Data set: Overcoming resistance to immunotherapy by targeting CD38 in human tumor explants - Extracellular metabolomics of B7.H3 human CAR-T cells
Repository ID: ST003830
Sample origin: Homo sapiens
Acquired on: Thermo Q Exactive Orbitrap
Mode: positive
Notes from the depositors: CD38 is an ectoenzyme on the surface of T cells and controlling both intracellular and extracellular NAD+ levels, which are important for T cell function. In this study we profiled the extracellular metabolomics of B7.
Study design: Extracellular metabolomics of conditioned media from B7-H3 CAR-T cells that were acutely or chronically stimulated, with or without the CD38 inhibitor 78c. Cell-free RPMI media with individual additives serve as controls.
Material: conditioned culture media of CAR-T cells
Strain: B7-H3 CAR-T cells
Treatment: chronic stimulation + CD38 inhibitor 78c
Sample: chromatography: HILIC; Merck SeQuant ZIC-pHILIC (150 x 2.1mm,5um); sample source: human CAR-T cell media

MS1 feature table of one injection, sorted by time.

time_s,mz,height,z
231,213.087,2.0e6,-
231,312.130,1.2e6,-
231,144.102,1.1e6,-
231,75.055,6.7e5,-
231,158.093,6.1e5,-
231,232.118,5.7e5,-
231,109.101,5.7e5,-
231,266.066,5.6e5,-
231,122.060,5.4e5,-
231,247.144,4.3e5,-
231,231.084,3.8e5,-
231,113.023,3.6e5,-
231,117.102,3.2e5,-
232,286.092,2.0e6,-
232,137.082,1.9e6,-
232,122.071,1.5e6,-
232,209.102,1.2e6,-
232,125.082,1.1e6,-
232,151.098,1.1e6,-
232,110.071,1.1e6,-
232,181.109,8.6e5,-
232,216.087,8.4e5,-
232,155.093,6.1e5,-
232,164.093,5.6e5,-
232,170.139,5.3e5,-
232,205.109,5.0e5,-
232,138.103,4.9e5,-
232,209.092,4.6e5,-
232,141.102,4.6e5,-
232,168.113,4.5e5,-
232,165.077,4.2e5,-
232,191.093,3.9e5,-
232,144.113,3.6e5,-
232,434.137,3.6e5,-
232,178.109,3.5e5,-
232,135.066,3.3e5,-
232,177.114,3.2e5,-
232,206.103,3.2e5,-
233,127.050,3.4e6,-
233,150.113,2.5e6,-
233,124.039,1.4e6,-
233,249.123,7.8e5,-
233,96.044,3.5e5,-
234,116.071,1.1e6,-
234,196.064,1.1e6,-
234,220.082,4.0e5,-
234,142.098,3.7e5,-
235,186.076,3.3e6,1
235,104.071,2.4e6,-
235,335.085,8.6e5,-
235,357.088,7.9e5,1
235,310.113,7.1e5,-
235,244.129,4.7e5,-
236,120.066,1.1e6,-
236,196.060,5.8e5,-
236,197.064,5.6e5,-
236,214.155,5.4e5,-
236,151.080,5.2e5,-
238,152.082,6.7e5,-
238,180.078,5.7e5,-
238,268.129,3.3e5,-
238,161.082,3.3e5,-
238,141.077,3.2e5,-
239,98.071,1.7e6,-
239,175.083,8.0e5,-
239,365.096,6.8e5,-
239,222.080,4.5e5,-
240,343.114,3.1e6,1
240,197.129,1.5e6,-
240,343.064,1.4e6,-
240,296.124,4.5e5,-
240,171.999,4.5e5,-
240,243.061,3.7e5,-
241,215.066,2.8e6,1
241,410.138,6.1e5,-
241,172.079,4.8e5,-
241,272.077,3.8e5,-
241,251.114,3.6e5,-
242,185.038,6.0e5,-
242,190.071,5.3e5,-
243,217.082,9.4e5,-
243,173.058,9.2e5,-
243,402.127,8.6e5,-
243,329.080,5.4e5,-
243,84.044,3.9e5,-
243,338.342,3.6e5,-
245,85.076,3.0e6,-
245,104.071,2.7e6,-
245,215.139,1.8e6,1
245,103.087,1.4e6,-
245,101.071,1.4e6,-
245,257.128,1.3e6,-
245,230.066,6.5e5,-
245,126.103,5.7e5,-
245,301.041,4.6e5,-
245,179.082,4.4e5,-
245,250.038,3.8e5,-
245,130.098,3.5e5,-
245,116.082,3.4e5,-
245,180.101,3.3e5,-
